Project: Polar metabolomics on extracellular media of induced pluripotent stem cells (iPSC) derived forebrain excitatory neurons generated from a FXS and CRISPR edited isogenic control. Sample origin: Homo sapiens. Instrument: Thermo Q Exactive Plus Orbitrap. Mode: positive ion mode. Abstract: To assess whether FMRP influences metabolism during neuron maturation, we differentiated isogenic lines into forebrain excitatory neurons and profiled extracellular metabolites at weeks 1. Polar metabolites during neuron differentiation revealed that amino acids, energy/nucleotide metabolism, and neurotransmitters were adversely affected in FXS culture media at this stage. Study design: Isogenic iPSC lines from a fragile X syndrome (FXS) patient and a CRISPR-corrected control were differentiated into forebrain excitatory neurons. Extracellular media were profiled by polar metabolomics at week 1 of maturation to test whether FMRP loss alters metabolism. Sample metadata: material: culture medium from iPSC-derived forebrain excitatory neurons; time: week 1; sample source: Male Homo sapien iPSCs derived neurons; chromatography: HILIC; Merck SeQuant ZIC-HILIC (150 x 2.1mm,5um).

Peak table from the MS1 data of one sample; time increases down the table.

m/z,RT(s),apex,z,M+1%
543.150,359,2.3e5,-,-
74.061,359,1.3e5,-,-
212.084,359,1.3e5,-,-
465.165,359,7.6e4,-,-
277.054,359,5.4e4,-,-
227.079,361,4.5e5,-,-
418.112,361,2.2e5,1,27
188.083,361,1.5e5,-,-
223.075,361,1.5e5,-,-
148.043,361,1.2e5,-,-
188.096,361,1.1e5,-,-
803.229,361,1.0e5,-,-
201.087,361,9.9e4,-,-
150.077,361,9.6e4,-,-
128.107,361,8.3e4,-,-
103.087,361,7.0e4,-,-
217.062,361,6.7e4,-,-
111.092,362,4.4e5,-,-
172.116,362,3.6e5,-,-
109.076,362,2.9e5,-,-
168.138,362,2.8e5,-,-
144.102,362,2.3e5,-,-
125.108,362,1.9e5,-,-
540.220,362,1.8e5,-,-
143.082,362,1.7e5,-,-
195.121,362,1.4e5,-,-
389.132,362,1.4e5,-,-
212.105,362,1.2e5,-,-
131.061,362,1.1e5,-,-
161.092,362,8.7e4,-,-
175.098,362,8.5e4,-,-
126.074,362,5.6e4,-,-
149.071,362,5.6e4,-,-
129.102,364,4.0e5,-,-
367.150,364,3.5e5,-,-
153.102,364,1.5e5,-,-
138.066,364,1.1e5,-,-
284.072,364,8.6e4,-,-
94.066,364,8.2e4,-,-
96.045,364,8.0e4,-,-
170.118,364,7.5e4,-,-
117.066,364,7.3e4,-,-
105.074,364,6.5e4,-,-
105.070,364,6.4e4,-,-
204.088,364,6.3e4,-,-
132.089,364,6.2e4,-,-
195.080,364,6.1e4,-,-
388.342,364,5.7e4,-,-
190.107,365,3.3e5,-,-
114.092,365,2.8e5,-,-
494.158,365,1.9e5,-,-
102.092,365,1.3e5,-,-
187.108,365,9.0e4,-,-
509.141,365,6.5e4,-,-
318.095,365,5.4e4,-,-
249.061,367,4.0e5,1,11
131.086,367,3.0e5,-,-
172.097,367,2.0e5,-,-
202.108,367,1.2e5,-,-
195.088,367,9.9e4,-,-
200.128,367,8.0e4,-,-
216.123,367,6.9e4,-,-
261.030,367,6.2e4,-,-
167.154,367,5.5e4,-,-
237.164,367,4.0e4,-,-
112.051,368,4.1e5,-,-
160.097,368,1.4e5,-,-
200.184,368,1.1e5,-,-
163.098,368,1.1e5,-,-
168.077,368,1.1e5,-,-
513.209,368,8.6e4,-,-
129.055,368,5.2e4,-,-
324.103,368,4.9e4,-,-
176.066,368,4.5e4,-,-
183.092,369,2.5e5,-,-
157.076,369,2.5e5,-,-
172.152,369,2.4e5,-,-
173.071,369,1.6e5,-,-
137.082,369,1.5e5,-,-
406.167,369,1.4e5,-,-
207.107,369,1.4e5,-,-
145.076,369,1.0e5,-,-
126.055,369,7.8e4,-,-
89.071,369,7.5e4,-,-
84.056,369,5.1e4,-,-
245.056,369,4.8e4,-,-
156.077,371,3.3e5,-,-
266.074,371,2.1e5,-,-
122.071,371,1.7e5,-,-
148.097,371,1.6e5,-,-
199.087,371,1.5e5,-,-
101.071,371,1.1e5,-,-
203.082,371,9.2e4,-,-
226.107,371,8.9e4,-,-
122.081,371,8.7e4,-,-
151.087,371,8.1e4,-,-
148.087,371,7.1e4,-,-
261.121,371,6.9e4,-,-
196.097,371,5.9e4,-,-
477.162,371,5.1e4,-,-
145.069,371,4.4e4,-,-
123.055,372,3.0e5,-,-
149.023,372,2.7e5,-,-
74.061,372,1.7e5,-,-
145.097,372,1.5e5,-,-
146.081,372,1.5e5,-,-
160.060,372,1.5e5,-,-
137.065,372,1.2e5,-,-
184.072,372,9.1e4,-,-
244.092,372,9.1e4,-,-
323.062,372,5.6e4,-,-
156.102,372,5.5e4,-,-
75.056,372,4.6e4,-,-
198.149,372,4.2e4,-,-
164.067,374,1.7e5,-,-
138.103,374,8.8e4,-,-
114.055,374,8.0e4,-,-
141.051,374,7.9e4,-,-
165.077,374,4.5e4,-,-
137.984,374,3.5e4,-,-
470.143,375,3.5e5,-,-
146.980,375,2.8e5,-,-
202.180,375,2.1e5,-,-
239.118,375,2.0e5,-,-
99.056,375,1.9e5,-,-
156.991,375,1.6e5,-,-
136.087,375,1.5e5,-,-
241.154,375,1.2e5,-,-
143.118,375,7.9e4,-,-
282.119,375,7.6e4,-,-
138.091,375,5.0e4,-,-
166.975,375,4.3e4,-,-
162.112,377,3.1e5,-,-
175.087,377,1.6e5,-,-
125.038,377,7.8e4,-,-
222.112,377,7.3e4,-,-
82.014,377,4.8e4,-,-
157.061,377,3.8e4,-,-
128.954,378,4.1e5,-,-
85.077,378,1.8e5,-,-
141.102,378,1.5e5,-,-
135.092,378,1.4e5,-,-
158.154,378,1.3e5,-,-
87.056,378,1.1e5,-,-
405.199,378,9.6e4,-,-
165.102,378,7.3e4,-,-
428.275,378,6.9e4,-,-
97.040,378,6.0e4,-,-
100.040,378,5.7e4,-,-
105.066,378,5.0e4,-,-
197.128,378,4.9e4,-,-
193.118,378,4.6e4,-,-
169.108,378,4.2e4,-,-
130.106,378,3.5e4,-,-
185.092,378,3.4e4,-,-
115.123,380,4.3e5,-,-
113.071,380,3.3e5,-,-
294.599,380,3.1e5,2,24
126.066,380,1.5e5,-,-
188.128,380,1.4e5,-,-
129.066,380,1.2e5,-,-
250.093,380,9.3e4,-,-
329.064,380,9.1e4,-,-
215.081,380,8.0e4,-,-
208.133,380,8.0e4,-,-
123.092,380,7.7e4,-,-
142.123,380,7.4e4,-,-
221.075,380,6.9e4,-,-
124.041,380,6.7e4,-,-
146.118,380,6.0e4,-,-
284.197,380,5.7e4,-,-
263.146,380,5.3e4,-,-
212.033,380,5.2e4,-,-
171.055,380,4.4e4,-,-
252.144,380,4.3e4,-,-
168.066,380,4.3e4,-,-
169.076,381,4.5e5,-,-
186.112,381,4.3e5,1,10
176.092,381,4.3e5,-,-
588.190,381,2.6e5,-,-
86.061,381,2.5e5,-,-
140.082,381,2.3e5,-,-
277.199,381,1.9e5,-,-
216.066,381,1.6e5,-,-
149.082,381,1.3e5,-,-
251.054,381,1.2e5,-,-
133.076,381,1.1e5,-,-
220.040,381,1.1e5,-,-
212.087,381,1.0e5,-,-
152.082,381,1.0e5,-,-
166.097,381,9.5e4,-,-
210.112,381,9.0e4,-,-
268.104,381,8.0e4,-,-
120.102,381,7.6e4,-,-
428.149,381,7.4e4,-,-
108.064,381,7.3e4,-,-
89.108,381,6.6e4,-,-
131.082,381,6.6e4,-,-
191.081,381,6.3e4,-,-
164.082,381,5.7e4,-,-
144.993,381,5.5e4,-,-
181.108,381,4.9e4,-,-
220.055,381,4.7e4,-,-
161.071,381,4.6e4,-,-
196.080,381,4.2e4,-,-
133.101,381,3.5e4,-,-
145.134,383,3.9e5,-,-
110.072,383,3.5e5,-,-
190.051,383,3.0e5,-,-
130.123,383,2.9e5,-,-
141.066,383,1.8e5,-,-
206.025,383,1.8e5,-,-
198.080,383,1.7e5,-,-
76.076,383,1.4e5,-,-
117.103,383,1.2e5,-,-
99.092,383,1.1e5,-,-
154.053,383,1.0e5,-,-
232.040,383,9.9e4,-,-
204.066,383,9.8e4,-,-
185.071,383,9.1e4,-,-
202.043,383,9.1e4,-,-
128.082,383,9.0e4,-,-
155.154,383,8.7e4,-,-
313.176,383,8.3e4,-,-
190.012,383,8.0e4,-,-
237.052,383,7.9e4,-,-
114.128,383,7.2e4,-,-
153.066,383,7.1e4,-,-
353.207,383,5.4e4,-,-
188.093,383,5.2e4,-,-
144.113,383,5.2e4,-,-
180.113,383,4.1e4,-,-
221.092,384,1.6e5,-,-
178.107,384,1.3e5,-,-
228.086,384,1.3e5,-,-
114.111,384,9.3e4,-,-
126.092,384,7.0e4,-,-
146.165,384,6.9e4,-,-
185.128,384,5.2e4,-,-
147.055,385,9.4e4,-,-
400.244,385,8.7e4,-,-
265.112,385,8.5e4,-,-
198.124,385,7.5e4,-,-
240.142,385,5.0e4,-,-
180.138,385,4.7e4,-,-
184.108,385,4.5e4,-,-
320.143,387,1.6e5,-,-
330.062,387,1.4e5,-,-
189.123,387,1.2e5,-,-
224.092,387,6.5e4,-,-
222.116,388,2.9e5,-,-
245.161,388,2.2e5,-,-
336.120,388,1.6e5,-,-
301.111,388,1.3e5,-,-
285.148,388,1.2e5,-,-
169.072,388,1.1e5,-,-
270.148,388,9.8e4,-,-
283.122,388,9.2e4,-,-
110.060,388,8.0e4,-,-
154.086,388,7.3e4,-,-
154.134,388,7.0e4,-,-
427.098,388,5.7e4,-,-
118.099,390,3.6e5,-,-
118.069,390,1.5e5,-,-
190.144,390,1.4e5,-,-
218.102,390,8.6e4,-,-
488.394,390,7.3e4,-,-
104.037,390,6.9e4,-,-
238.086,391,3.7e5,-,-
127.050,391,2.1e5,-,-
193.095,391,1.5e5,-,-
256.059,391,1.4e5,-,-
470.143,391,1.3e5,-,-
313.125,391,1.1e5,-,-
213.160,391,9.2e4,-,-
170.081,391,9.1e4,-,-
256.097,391,8.0e4,-,-
400.101,391,7.6e4,-,-
315.062,391,7.3e4,-,-
273.112,391,7.1e4,-,-
280.121,391,6.7e4,-,-
309.147,391,6.4e4,-,-
314.138,393,4.0e5,-,-
96.081,393,3.7e5,-,-
196.058,393,3.5e5,-,-
298.161,393,3.1e5,-,-
374.213,393,3.1e5,1,28
257.147,393,2.6e5,-,-
313.067,393,2.4e5,-,-
293.080,393,2.2e5,-,-
222.108,393,2.2e5,-,-
500.296,393,2.1e5,-,-
356.218,393,2.0e5,-,-
260.113,393,1.4e5,-,-
279.093,393,9.6e4,-,-
271.129,393,8.5e4,-,-
76.095,394,4.5e5,-,-
278.123,394,3.4e5,-,-
222.097,394,3.0e5,-,-
100.076,394,2.6e5,-,-
300.105,394,1.1e5,-,-
118.095,395,3.6e5,-,-
118.127,395,2.6e5,-,-
330.115,397,2.3e5,-,-
312.123,397,2.0e5,-,-
372.319,397,1.6e5,-,-
289.069,397,1.2e5,-,-
188.092,398,1.5e5,-,-
309.137,401,2.4e5,-,-
343.121,401,2.0e5,-,-
277.191,401,1.1e5,-,-
182.092,403,3.2e5,-,-
406.126,403,1.8e5,-,-
102.128,403,1.5e5,-,-
390.148,405,4.2e5,-,-
309.035,405,3.7e5,-,-
297.080,405,3.4e5,-,-
365.105,405,2.9e5,-,-
155.557,405,2.7e5,-,-
386.082,405,1.4e5,-,-
269.080,407,4.4e5,-,-
287.053,407,3.5e5,-,-
236.072,407,3.2e5,-,-
74.079,407,2.9e5,-,-
115.465,407,2.6e5,-,-
450.154,407,2.5e5,-,-
116.681,407,2.5e5,-,-
91.029,407,1.8e5,-,-
240.588,408,3.3e5,-,-
294.130,408,2.5e5,-,-
216.066,408,1.3e5,-,-
499.207,410,2.9e5,-,-
252.048,410,2.6e5,-,-
142.086,410,2.6e5,-,-
71.073,410,1.4e5,-,-
483.230,411,1.7e5,-,-
277.062,414,3.2e5,-,-
399.122,414,1.6e5,-,-
327.158,417,3.9e5,-,-
95.050,417,2.4e5,-,-
355.146,417,2.0e5,-,-
437.133,417,1.9e5,-,-
251.054,417,1.7e5,-,-
371.123,418,2.6e5,-,-
451.183,418,2.6e5,-,-
166.058,418,2.2e5,-,-
87.100,418,1.7e5,-,-
84.045,418,1.7e5,-,-
201.087,420,4.2e5,-,-
473.165,420,3.2e5,-,-
130.050,420,2.7e5,-,-
188.101,420,2.6e5,-,-
118.065,420,2.1e5,-,-
96.081,420,1.5e5,-,-
205.097,420,1.3e5,-,-
337.179,420,1.2e5,-,-
147.076,421,3.2e5,-,-
118.123,421,1.9e5,-,-
232.040,423,1.1e5,-,-
102.092,423,1.0e5,-,-
200.103,423,1.0e5,-,-
250.093,423,9.5e4,-,-
195.088,423,9.4e4,-,-
223.075,423,8.7e4,-,-
210.113,423,7.7e4,-,-
150.058,423,7.5e4,-,-
170.117,423,6.0e4,-,-
237.196,424,1.1e5,-,-
143.082,425,2.4e5,-,-
146.980,425,1.7e5,-,-
118.081,425,1.3e5,-,-
207.107,425,1.2e5,-,-
199.087,425,7.5e4,-,-
173.129,425,6.3e4,-,-
118.077,427,1.1e5,-,-
184.095,427,8.5e4,-,-
212.105,427,7.9e4,-,-
114.128,427,5.2e4,-,-
162.104,428,2.5e5,-,-
366.116,428,1.3e5,-,-
186.124,428,9.3e4,-,-
98.097,428,7.7e4,-,-
82.014,428,4.8e4,-,-
186.160,428,4.6e4,-,-
109.101,428,4.5e4,-,-
144.982,430,3.7e5,-,-
344.134,430,2.2e5,-,-
213.123,430,1.1e5,-,-
201.123,430,9.2e4,-,-
163.133,430,7.6e4,-,-
172.112,430,6.1e4,-,-
138.091,430,6.0e4,-,-
316.046,430,5.2e4,-,-
261.121,430,5.0e4,-,-
210.196,430,3.8e4,-,-
97.992,431,3.5e5,-,-
163.110,431,3.4e5,-,-
146.081,431,2.4e5,-,-
156.991,431,1.7e5,-,-
118.082,431,1.4e5,-,-
